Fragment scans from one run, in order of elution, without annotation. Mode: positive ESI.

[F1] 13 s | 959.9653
#mz,I
86.0648,7.4
171.9622,15.6
185.9454,10.8
240.9375,7.1
247.9376,20.4
248.9128,6.7
258.1396,10.4
272.9177,11.9
282.8861,13.8
289.1415,13.0
289.2634,5.6
292.9429,7.1
335.1707,8.9
401.0232,7.1
454.7055,7.1
465.1496,11.2
484.8104,13.8
489.9042,10.8
502.8048,6.3
511.7713,20.8
578.3311,6.7
586.0230,6.3
602.5364,21.2
621.9554,8.6
667.6872,12.3
673.3652,10.0
714.9590,18.6
721.9789,7.8
768.5630,8.6
789.9987,6.7
856.3601,16.4
922.9745,5.2
957.9176,8.2
957.9897,66.2
959.9615,100.0

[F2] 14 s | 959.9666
#mz,I
115.0888,5.4
127.0874,5.4
250.9076,4.7
270.9494,4.5
296.9751,2.1
300.9535,6.2
319.9260,4.7
319.9896,6.0
355.9060,3.3
388.9160,3.9
430.9020,4.1
443.9565,6.0
493.0602,6.2
559.9232,4.5
581.0121,2.7
673.9533,3.9
703.6442,4.5
733.5098,4.9
795.9819,7.2
816.7704,5.1
897.5769,4.3
898.9404,3.7
905.8400,2.5
922.0156,5.8
957.9805,30.7
959.9618,100.0

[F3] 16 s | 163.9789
#mz,I
82.0148,42.5
85.0281,35.1
86.0351,60.6
102.0826,24.5
102.0954,41.5
103.0950,92.5
104.0437,69.1
105.0481,36.2
120.9637,31.9
121.0159,40.4
158.9680,22.3
162.1100,100.0

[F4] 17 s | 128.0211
#mz,I
84.0430,4.9
86.9936,43.7
87.9922,4.8
88.9994,5.2
96.9908,3.3
100.0259,21.8
101.0301,3.9
102.0227,6.8
105.0054,100.0
111.0167,4.9
118.0370,42.9
120.9673,4.2
123.0157,66.1

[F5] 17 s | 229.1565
#mz,I
96.0838,10.5
97.0876,3.3
114.0577,10.2
116.0714,2.9
118.0391,3.5
118.1242,2.1
136.0604,2.3
142.0873,67.9
162.9930,2.3
170.0849,3.2
174.9930,2.4
184.0168,4.7
194.9566,2.2
229.1562,100.0

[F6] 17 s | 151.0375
#mz,I
81.0680,4.3
82.0169,35.4
83.0191,5.1
86.9947,76.8
100.0254,43.8
105.0045,100.0
110.0111,7.8
111.0132,3.6
118.0369,27.3
120.0460,4.9
123.0154,75.0
124.0809,4.6
128.0222,21.5
129.0239,6.6
146.0309,18.2
148.0373,4.6
149.0283,3.1

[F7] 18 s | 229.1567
#mz,I
81.0320,2.0
85.0634,1.8
96.0818,11.0
97.0892,2.7
98.0630,2.4
100.0294,2.5
105.0056,2.3
114.0552,8.3
114.0940,3.7
124.0777,4.0
126.0941,4.8
136.0413,1.5
136.9344,2.6
137.0272,2.3
139.0395,2.0
142.0878,50.0
143.0908,6.1
153.0121,1.6
158.0400,1.7
160.0535,3.0
162.9959,2.0
166.0063,2.7
167.0055,1.8
174.9862,2.0
182.0020,6.6
182.9860,2.5
184.0134,8.6
186.0040,1.6
190.9601,3.1
199.9900,3.1
201.9831,2.5
202.0225,4.0
214.0131,1.9
217.9993,3.9
229.1567,100.0

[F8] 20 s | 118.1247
#mz,I
86.9965,4.4
98.0193,7.4
100.1142,100.0
101.0301,5.9
102.0936,4.1
118.1244,89.9

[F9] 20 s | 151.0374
#mz,I
82.0153,20.8
84.0451,3.8
86.9944,66.6
91.0592,4.4
94.9771,5.0
96.9907,4.4
100.0246,21.5
101.0112,5.3
101.0295,4.7
105.0048,100.0
110.0133,4.7
115.0272,6.0
117.9464,4.7
118.0365,56.4
123.0160,64.2
125.0156,4.7
126.9370,6.3
128.0219,34.9
128.1556,4.5
130.0172,3.9
146.0296,20.3
148.0340,7.2

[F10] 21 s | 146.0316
#mz,I
77.0101,14.1
82.0132,10.8
84.0241,6.6
84.0465,100.0
84.0837,14.1
84.9610,9.9
86.9617,10.1
86.9883,6.8
87.0480,8.6
95.0186,4.2
104.9719,7.9
105.0051,15.8
112.1154,5.9
118.0347,6.6
120.0506,6.6
130.0496,9.2
131.0837,7.5
137.0416,11.9

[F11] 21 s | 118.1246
#mz,I
86.9951,25.7
92.0234,5.4
100.1133,70.7
118.1256,100.0

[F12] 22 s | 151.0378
#mz,I
82.0148,22.0
82.0692,10.5
86.9955,100.0
89.0091,7.2
96.9888,8.2
98.9934,7.4
100.0258,32.6
102.0557,7.2
105.0051,89.5
105.1074,7.9
106.0075,12.8
107.0039,6.2
107.0506,5.4
109.0686,6.9
110.0136,26.1
110.0382,11.3
118.0351,44.4
123.0149,52.3
124.0143,10.8
125.0131,7.4
128.0205,35.4
133.0361,12.6
136.0065,10.0
136.0423,3.1
146.0342,13.6
147.0455,10.0

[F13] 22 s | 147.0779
#mz,I
75.0961,4.4
84.0466,100.0
84.0836,22.4
85.0310,6.5
86.0611,4.4
87.9980,4.4
91.0541,4.3
101.0698,3.7
105.0031,6.8
110.0049,5.0
112.1113,4.5
118.0625,4.2
123.0175,4.2
130.0494,13.2
137.0393,4.0
138.0391,4.4
147.0781,8.1

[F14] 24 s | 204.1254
#mz,I
84.0785,4.2
84.9615,11.9
85.0313,100.0
85.0683,4.8
86.0315,4.2
107.0014,5.3
113.0074,7.6
114.0140,4.2
126.0241,4.2
131.0201,7.6
133.0363,4.2
145.0503,4.5
145.0706,4.6
156.9730,6.1
175.9890,3.7
176.9611,5.1
185.0826,4.2
187.0042,5.6
195.0378,8.8
199.9996,4.2
204.1256,34.6

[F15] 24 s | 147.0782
#mz,I
80.9465,5.7
82.0157,8.0
84.0459,100.0
84.0828,68.4
84.9614,10.3
85.0314,9.2
86.9931,6.2
102.0552,4.1
105.0033,7.2
112.1126,12.1
114.9719,5.7
118.0382,7.4
119.0403,3.5
123.0166,17.7
123.9650,4.5
124.0197,7.0
124.9677,6.6
130.0548,23.2
136.9349,4.9

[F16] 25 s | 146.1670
#mz,I
78.0469,4.3
84.0459,18.5
84.0822,100.0
84.9619,6.8
85.0303,7.0
86.9919,18.3
87.9966,9.5
102.0566,7.3
104.0209,6.3
105.0076,17.5
112.1145,95.0
123.0157,10.0
128.9486,7.5
128.9875,8.3
129.1368,9.5

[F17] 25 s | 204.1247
#mz,I
85.0303,100.0
86.0318,7.1
86.9967,3.6
93.0674,5.4
103.0273,4.6
105.0001,4.2
113.0102,4.6
118.9438,3.6
129.0103,5.6
129.0782,4.0
131.9732,3.6
145.0575,15.0
157.1076,4.2
166.9646,4.9
169.0923,3.4
174.8741,6.2
174.9887,7.5
177.0103,3.6
189.0272,4.4
204.1237,22.3

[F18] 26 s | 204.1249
#mz,I
85.0302,100.0
86.9980,9.9
114.9490,10.3
122.0126,4.7
130.9855,6.2
131.0213,6.5
133.0391,5.4
134.0120,9.9
137.0293,5.8
144.1034,6.2
145.0520,13.6
148.9568,5.8
157.0807,8.4
165.0627,6.9
174.9814,6.0
176.9948,5.0
184.0152,6.9
190.9591,5.8
193.0217,7.3
195.0386,8.0
204.1268,31.9

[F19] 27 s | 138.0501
#mz,I
78.0334,12.9
83.0279,13.2
88.9911,12.9
92.0251,11.8
94.0420,72.8
108.0925,14.7
110.0357,47.4
112.0515,12.1
119.0366,100.0
120.0412,40.8
123.0652,16.2
138.0509,59.2

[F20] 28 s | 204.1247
#mz,I
85.0301,100.0
105.0738,5.6
108.9588,5.2
121.0062,4.6
121.0405,5.9
130.0682,3.5
133.0190,7.5
136.9552,10.1
159.0112,5.0
161.0441,4.3
169.0315,3.5
175.9842,5.4
192.9665,3.4

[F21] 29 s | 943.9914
#mz,I
321.9209,7.3
331.2166,6.0
369.9568,9.5
449.9244,7.0
456.0186,9.2
478.2413,5.1
485.3333,9.2
485.9730,7.3
525.7667,9.2
574.8590,11.1
647.8893,8.5
659.0545,10.1
677.9846,6.3
723.6836,6.3
728.8398,8.2
738.2013,7.9
739.2384,7.3
796.8572,3.8
858.0382,8.5
870.0983,7.9
888.8525,8.5
902.0333,8.5
903.9885,7.6
904.3994,4.7
906.7714,5.7
909.3852,3.5
943.9902,100.0

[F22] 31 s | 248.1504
#mz,I
81.0717,14.5
84.9589,10.0
85.0297,100.0
103.0375,12.5
105.0483,4.4
116.9624,7.6
130.9702,13.3
149.9615,14.9
163.0383,19.3
170.9622,12.0
171.0278,17.3
175.0294,10.4
178.9493,13.7
190.9623,11.6
246.1851,7.2

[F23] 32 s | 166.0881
#mz,I
79.0517,6.4
84.9610,21.9
91.0547,5.0
93.0714,15.1
95.0471,11.2
102.9708,7.3
103.0474,6.6
104.9911,10.0
105.0473,5.7
120.0826,100.0
120.9815,5.5
121.0868,13.7
121.9171,5.3
166.0873,4.8

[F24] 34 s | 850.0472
#mz,I
89.0193,3.8
155.9809,3.2
171.0282,3.7
175.9988,3.0
185.9498,4.5
237.9669,3.1
238.9529,3.3
245.9378,11.7
247.9361,7.9
266.9246,3.5
292.9316,4.8
299.9255,3.6
317.9365,5.2
319.9365,4.7
320.9152,3.6
320.9393,4.4
339.9421,10.6
348.9728,7.4
349.9768,4.2
359.9444,3.3
374.0666,3.0
411.9416,5.2
424.0120,3.6
431.9381,5.6
451.9576,4.6
462.0067,3.3
515.9685,3.9
523.9418,3.9
543.9617,16.6
563.9708,4.2
656.0014,4.9
675.9866,15.5
694.0045,3.6
808.0020,100.0
808.9940,10.2
850.0469,14.0

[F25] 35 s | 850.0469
#mz,I
151.0090,5.3
173.9986,4.3
175.9889,5.0
189.9435,3.4
243.9482,4.0
245.9391,7.3
250.9128,3.6
257.9471,4.5
299.9332,7.3
317.9436,5.2
319.9413,3.9
339.9357,4.3
411.9452,4.5
460.9955,3.1
471.9666,7.2
523.9523,7.5
543.9688,5.0
563.9743,6.7
655.9864,5.3
675.9830,16.1
693.9868,7.0
695.9841,3.1
789.0623,3.5
808.0033,100.0
809.0037,13.7
850.0402,10.5

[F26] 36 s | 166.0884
#mz,I
84.9615,44.3
88.9958,3.7
93.0712,10.1
95.0536,9.3
102.9708,3.6
103.0558,67.8
107.0521,3.5
108.0460,3.9
119.0276,4.3
119.0778,4.1
120.0821,100.0
120.9820,5.9
123.0432,3.7
124.0873,6.3
130.9826,3.7
132.0538,4.2
136.9789,5.2
154.9642,3.6

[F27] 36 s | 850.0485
#mz,I
95.0134,4.9
155.0010,7.4
173.9924,5.5
201.9645,3.8
203.9647,4.7
232.9239,4.1
234.9627,8.5
245.9367,11.8
246.9207,12.5
248.9165,4.4
254.9791,3.4
256.9719,3.1
263.9673,3.2
266.9290,4.9
299.9309,6.6
317.9356,5.8
319.9324,10.1
337.9632,3.8
342.9356,5.0
358.9341,3.2
368.9700,5.2
431.9535,5.6
451.5508,3.7
451.9471,3.7
471.9561,3.8
492.4101,3.4
501.9625,3.5
543.9468,10.1
563.9713,9.8
675.9799,14.8
695.9903,3.3
807.8973,3.4
808.0051,100.0
809.0057,15.0
810.0181,4.5
850.0416,7.5

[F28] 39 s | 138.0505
#mz,I
82.0427,28.0
94.0420,61.1
110.0364,100.0
111.0378,29.0
119.0350,21.2
138.0508,26.9

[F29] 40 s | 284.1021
#mz,I
83.0898,10.4
84.0825,6.9
84.0942,9.9
98.9546,7.2
109.0539,11.6
125.1027,16.4
135.0305,26.0
140.0727,9.6
143.0658,6.6
147.1182,8.1
152.0592,100.0
153.0403,9.0
153.0574,9.6
155.1782,7.2
169.0996,7.8
171.0476,8.1
173.1400,11.0
174.9818,6.9
186.1459,6.0
187.0368,13.7
192.9954,4.8
211.0683,8.4
216.9962,3.6
227.9251,10.4
242.9803,9.0

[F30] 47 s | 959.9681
#mz,I
90.9982,16.0
137.0498,21.9
191.9632,14.8
220.9652,13.5
231.0029,11.0
232.9161,12.7
238.9556,13.5
245.9421,16.0
250.0344,17.3
258.9707,11.4
260.9962,11.0
266.9315,12.7
269.9596,13.1
292.0787,16.5
299.9280,12.2
321.9184,16.9
335.9051,16.9
368.6794,21.5
384.4272,12.2
425.9277,18.1
439.1794,13.9
447.9171,19.0
487.9623,15.2
512.9108,16.0
537.9545,16.5
552.9802,14.8
556.9818,11.8
565.9563,15.6
568.1356,11.8
591.7606,12.7
631.9504,11.0
750.8438,13.1
825.9673,19.8
922.0037,13.1
956.6922,12.7
957.9776,100.0

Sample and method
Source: Mus musculus
MS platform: maXis
This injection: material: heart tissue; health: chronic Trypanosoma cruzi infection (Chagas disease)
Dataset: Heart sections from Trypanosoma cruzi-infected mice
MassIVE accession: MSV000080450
